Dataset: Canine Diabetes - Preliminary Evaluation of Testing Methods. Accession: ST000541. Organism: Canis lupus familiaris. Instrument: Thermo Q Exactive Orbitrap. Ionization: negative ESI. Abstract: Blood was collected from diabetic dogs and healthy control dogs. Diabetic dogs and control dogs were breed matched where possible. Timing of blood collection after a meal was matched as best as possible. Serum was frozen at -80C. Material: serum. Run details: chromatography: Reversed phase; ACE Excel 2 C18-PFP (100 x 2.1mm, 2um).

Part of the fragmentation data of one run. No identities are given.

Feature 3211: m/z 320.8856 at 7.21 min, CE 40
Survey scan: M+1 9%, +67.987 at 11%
+++ above 25% of base peak: 146.9616 | ++ 5-25%: 80.8304 / 90.8232 / 162.2600 / 200.3853 / 253.8288

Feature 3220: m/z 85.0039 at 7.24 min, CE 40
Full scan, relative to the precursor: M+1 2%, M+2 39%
+++ above 25% of base peak: 85.0039 | + below 5%: 57.9928

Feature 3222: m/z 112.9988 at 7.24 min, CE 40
+++ above 25% of base peak: 68.9952

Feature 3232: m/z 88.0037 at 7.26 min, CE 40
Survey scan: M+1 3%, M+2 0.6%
+++ above 25% of base peak: 60.9924 / 88.0037 | ++ 5-25%: 58.7111

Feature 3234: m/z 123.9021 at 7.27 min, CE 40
+++ above 25% of base peak: 123.9020 | ++ 5-25%: 109.0041 | + below 5%: 57.0785 / 82.0405 / 92.0819

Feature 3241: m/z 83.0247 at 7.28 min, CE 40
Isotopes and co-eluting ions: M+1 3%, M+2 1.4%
+++ above 25% of base peak: 83.0247 | + below 5%: 68.0009

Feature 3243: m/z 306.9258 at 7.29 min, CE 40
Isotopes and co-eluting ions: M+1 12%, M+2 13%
+++ above 25% of base peak: 90.9711 / 144.9457 | ++ 5-25%: 216.9307 | + below 5%: 60.0870 / 102.9565 / 112.8625 / 176.0088 / 222.0766

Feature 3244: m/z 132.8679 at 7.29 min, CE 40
+++ above 25% of base peak: 132.8679 | + below 5%: 61.0096 / 71.0133 / 78.9588 / 89.0241 / 96.9692

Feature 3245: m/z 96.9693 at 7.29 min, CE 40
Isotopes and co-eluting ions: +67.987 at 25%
+++ above 25% of base peak: 78.9585 | ++ 5-25%: 96.9691

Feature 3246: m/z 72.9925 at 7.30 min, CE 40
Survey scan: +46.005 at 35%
+++ above 25% of base peak: 72.9925 | + below 5%: 50.3604 / 50.8016 / 50.8080 / 51.0582 / 51.2972 / 51.3104 / 51.7295 / 53.1313 / 55.3615 / 55.4272 / 56.4637 / 56.6315 / 61.4486 / 62.8684 / 68.6841 / 69.3532 / 70.9500

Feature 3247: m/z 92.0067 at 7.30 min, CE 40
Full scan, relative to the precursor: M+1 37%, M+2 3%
+++ above 25% of base peak: 65.0139

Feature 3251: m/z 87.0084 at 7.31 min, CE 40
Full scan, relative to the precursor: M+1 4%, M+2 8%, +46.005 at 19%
+++ above 25% of base peak: 87.0084 | ++ 5-25%: 65.6336 / 66.2998 | + below 5%: 53.3690 / 82.8187

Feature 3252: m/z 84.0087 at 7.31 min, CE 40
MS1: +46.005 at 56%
+++ above 25% of base peak: 68.0011 / 78.9508

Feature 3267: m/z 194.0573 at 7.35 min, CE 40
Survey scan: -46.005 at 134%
+++ above 25% of base peak: 88.9290 / 120.9138 / 183.0624 / 183.1003

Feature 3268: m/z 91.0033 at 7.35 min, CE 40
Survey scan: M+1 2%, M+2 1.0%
+++ above 25% of base peak: 52.9551 / 60.5178 / 64.9350

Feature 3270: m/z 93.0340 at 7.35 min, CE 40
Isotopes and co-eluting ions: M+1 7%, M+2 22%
+++ above 25% of base peak: 65.0139 / 65.9980 / 93.0344 | ++ 5-25%: 66.0173

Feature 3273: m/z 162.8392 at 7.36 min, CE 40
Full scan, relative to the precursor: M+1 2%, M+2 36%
+++ above 25% of base peak: 162.8390 | ++ 5-25%: 118.9931 | + below 5%: 92.0815 / 92.0861 / 104.9006 / 121.0524

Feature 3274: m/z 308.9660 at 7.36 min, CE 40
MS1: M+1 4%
+++ above 25% of base peak: 93.0344 / 172.9916 | ++ 5-25%: 79.9567 / 172.9410 | + below 5%: 92.0831 / 105.0015 / 155.9649 / 214.9804 / 257.1491

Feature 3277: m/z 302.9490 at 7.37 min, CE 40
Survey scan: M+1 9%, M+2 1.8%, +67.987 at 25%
+++ above 25% of base peak: 93.0344 / 172.9915 | ++ 5-25%: 79.9569 / 194.9981 / 222.9930

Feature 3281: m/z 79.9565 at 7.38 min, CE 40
+++ above 25% of base peak: 79.9571 | ++ 5-25%: 63.5370

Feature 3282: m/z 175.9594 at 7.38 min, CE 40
+++ above 25% of base peak: 93.0342 / 118.9662 / 146.9611 | ++ 5-25%: 81.9527 / 94.0376 | + below 5%: 85.0655 / 90.9708 / 95.0398 / 131.0712 / 147.9646

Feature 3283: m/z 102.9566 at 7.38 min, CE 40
+++ above 25% of base peak: 59.0133 | ++ 5-25%: 74.9615 | + below 5%: 59.9609

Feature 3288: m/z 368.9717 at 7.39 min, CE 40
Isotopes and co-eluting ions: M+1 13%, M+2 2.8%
+++ above 25% of base peak: 93.0344 / 172.9915 | ++ 5-25%: 79.9568

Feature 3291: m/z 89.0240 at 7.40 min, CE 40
+++ above 25% of base peak: 60.9924 | ++ 5-25%: 89.0240

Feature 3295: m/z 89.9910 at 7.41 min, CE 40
+++ above 25% of base peak: 60.9925 | ++ 5-25%: 61.9958 | + below 5%: 89.9911

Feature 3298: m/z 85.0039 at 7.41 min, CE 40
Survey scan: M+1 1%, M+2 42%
+++ above 25% of base peak: 85.0039 | ++ 5-25%: 57.9927 | + below 5%: 68.0687 / 69.0341

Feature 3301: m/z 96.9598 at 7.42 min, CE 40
+++ above 25% of base peak: 78.9585 / 96.9599 | + below 5%: 79.9568

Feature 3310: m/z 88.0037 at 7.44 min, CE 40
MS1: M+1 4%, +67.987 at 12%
+++ above 25% of base peak: 60.9925 / 88.0038 | ++ 5-25%: 50.7268 / 69.7073

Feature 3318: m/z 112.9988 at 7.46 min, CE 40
+++ above 25% of base peak: 68.9952

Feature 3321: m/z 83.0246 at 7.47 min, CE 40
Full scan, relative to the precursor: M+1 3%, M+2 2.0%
+++ above 25% of base peak: 83.0246 | + below 5%: 68.0008

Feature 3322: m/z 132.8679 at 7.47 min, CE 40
+++ above 25% of base peak: 132.8680 | + below 5%: 61.0096 / 71.0135 / 89.0242 / 96.9695

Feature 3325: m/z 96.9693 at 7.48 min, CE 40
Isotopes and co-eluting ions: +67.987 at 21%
+++ above 25% of base peak: 78.9585 | ++ 5-25%: 96.9691

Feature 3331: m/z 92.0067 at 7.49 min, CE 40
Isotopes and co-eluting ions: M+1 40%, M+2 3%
+++ above 25% of base peak: 65.0139

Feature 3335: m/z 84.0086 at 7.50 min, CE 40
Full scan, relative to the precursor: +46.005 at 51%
+++ above 25% of base peak: 56.0008 / 60.9754 / 68.0011

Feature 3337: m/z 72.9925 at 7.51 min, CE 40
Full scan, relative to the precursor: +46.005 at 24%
+++ above 25% of base peak: 72.9925 | + below 5%: 50.1703 / 61.6021

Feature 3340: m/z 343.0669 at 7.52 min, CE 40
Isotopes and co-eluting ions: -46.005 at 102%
+++ above 25% of base peak: 92.0817 / 92.0865 | ++ 5-25%: 55.9309 / 92.8884

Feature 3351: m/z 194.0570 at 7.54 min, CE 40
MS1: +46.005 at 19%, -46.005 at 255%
+++ above 25% of base peak: 51.7544 / 59.5686 / 65.5477 / 78.5883 / 119.3131 / 125.7204 / 146.8248 / 149.6316

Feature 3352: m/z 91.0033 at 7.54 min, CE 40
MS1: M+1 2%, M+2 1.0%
+++ above 25% of base peak: 52.1811 / 55.8881 / 56.5998

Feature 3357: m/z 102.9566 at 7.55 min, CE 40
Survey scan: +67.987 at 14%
+++ above 25% of base peak: 59.0132 | ++ 5-25%: 74.9614 | + below 5%: 62.9628 / 74.0243 / 75.0080 / 78.0781 / 92.0804 / 92.0856 / 102.9567

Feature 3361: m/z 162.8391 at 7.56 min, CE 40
+++ above 25% of base peak: 162.8391 | ++ 5-25%: 118.9929 | + below 5%: 107.0636

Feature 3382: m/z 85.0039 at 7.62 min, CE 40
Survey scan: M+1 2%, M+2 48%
+++ above 25% of base peak: 85.0039 | + below 5%: 57.9927 / 68.9556

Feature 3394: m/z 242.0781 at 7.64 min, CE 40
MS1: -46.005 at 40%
+++ above 25% of base peak: 146.9614 | ++ 5-25%: 88.9877 / 90.9103 / 92.0828 / 118.9660 / 128.1100 / 130.0878

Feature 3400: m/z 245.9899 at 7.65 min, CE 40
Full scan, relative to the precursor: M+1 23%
+++ above 25% of base peak: 144.0460 | ++ 5-25%: 92.0840 / 138.0024 / 188.0354 | + below 5%: 245.9918

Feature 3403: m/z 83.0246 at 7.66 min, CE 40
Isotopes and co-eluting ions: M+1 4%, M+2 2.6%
+++ above 25% of base peak: 83.0246 | + below 5%: 68.0010

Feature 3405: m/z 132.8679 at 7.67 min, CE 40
+++ above 25% of base peak: 132.8680 | + below 5%: 71.0134 / 92.0848 / 96.9695

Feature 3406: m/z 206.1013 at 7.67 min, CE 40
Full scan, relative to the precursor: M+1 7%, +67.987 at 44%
+++ above 25% of base peak: 59.0133 / 73.0291 / 75.0300 / 116.0507 / 118.9934 / 206.1019

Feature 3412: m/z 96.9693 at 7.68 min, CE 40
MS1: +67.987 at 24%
+++ above 25% of base peak: 78.9585 | ++ 5-25%: 96.9691

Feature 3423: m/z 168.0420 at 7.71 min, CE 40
+++ above 25% of base peak: 54.6348 / 55.7635 / 61.9878 / 91.5211 / 148.0561

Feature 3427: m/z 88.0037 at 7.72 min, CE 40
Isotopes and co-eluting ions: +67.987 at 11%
+++ above 25% of base peak: 60.9925 / 88.0037 | + below 5%: 61.9831

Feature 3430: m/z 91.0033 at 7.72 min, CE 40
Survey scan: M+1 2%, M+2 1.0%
+++ above 25% of base peak: 56.5938 / 67.1996 / 70.7360 / 80.2006

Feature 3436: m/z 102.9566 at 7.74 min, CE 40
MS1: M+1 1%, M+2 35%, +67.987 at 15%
+++ above 25% of base peak: 59.0132 | ++ 5-25%: 74.9614 / 92.0848 | + below 5%: 57.0338 / 61.9878 / 70.9123 / 70.9783

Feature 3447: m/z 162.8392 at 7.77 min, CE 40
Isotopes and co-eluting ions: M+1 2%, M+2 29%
+++ above 25% of base peak: 118.9929 / 162.8391 | ++ 5-25%: 92.0836

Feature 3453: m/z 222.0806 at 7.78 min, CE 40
+++ above 25% of base peak: 53.1758 / 54.3640 / 75.4526 / 83.8042 / 91.6206 / 126.9037 / 128.7688 / 148.9553 / 149.9552

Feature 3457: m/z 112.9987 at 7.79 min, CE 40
+++ above 25% of base peak: 68.9952

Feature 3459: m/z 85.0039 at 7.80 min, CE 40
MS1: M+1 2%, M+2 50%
+++ above 25% of base peak: 85.0039 | ++ 5-25%: 57.9927 | + below 5%: 54.9552

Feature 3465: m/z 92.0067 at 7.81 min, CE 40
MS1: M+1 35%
+++ above 25% of base peak: 65.0139

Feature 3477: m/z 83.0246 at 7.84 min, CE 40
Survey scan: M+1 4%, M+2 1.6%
+++ above 25% of base peak: 83.0247 | + below 5%: 68.0008

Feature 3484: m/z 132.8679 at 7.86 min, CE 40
+++ above 25% of base peak: 132.8680 | ++ 5-25%: 96.9694 | + below 5%: 71.0132 / 86.0690 / 92.0861

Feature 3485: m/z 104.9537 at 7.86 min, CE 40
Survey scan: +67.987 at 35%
+++ above 25% of base peak: 51.6455 / 53.3188 / 81.3309 / 81.8235 / 84.8113 / 92.0837

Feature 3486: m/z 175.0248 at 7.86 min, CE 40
+++ above 25% of base peak: 118.9664 / 146.9614 | + below 5%: 90.9709

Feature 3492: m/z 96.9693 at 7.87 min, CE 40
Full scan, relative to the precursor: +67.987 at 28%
+++ above 25% of base peak: 78.9585 | ++ 5-25%: 96.9691

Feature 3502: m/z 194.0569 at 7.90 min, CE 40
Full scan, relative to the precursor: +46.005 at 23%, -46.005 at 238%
+++ above 25% of base peak: 69.9548 / 92.0848 / 93.0137 / 134.9364 / 167.8409

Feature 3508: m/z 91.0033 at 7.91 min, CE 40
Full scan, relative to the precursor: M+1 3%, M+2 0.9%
+++ above 25% of base peak: 63.5608
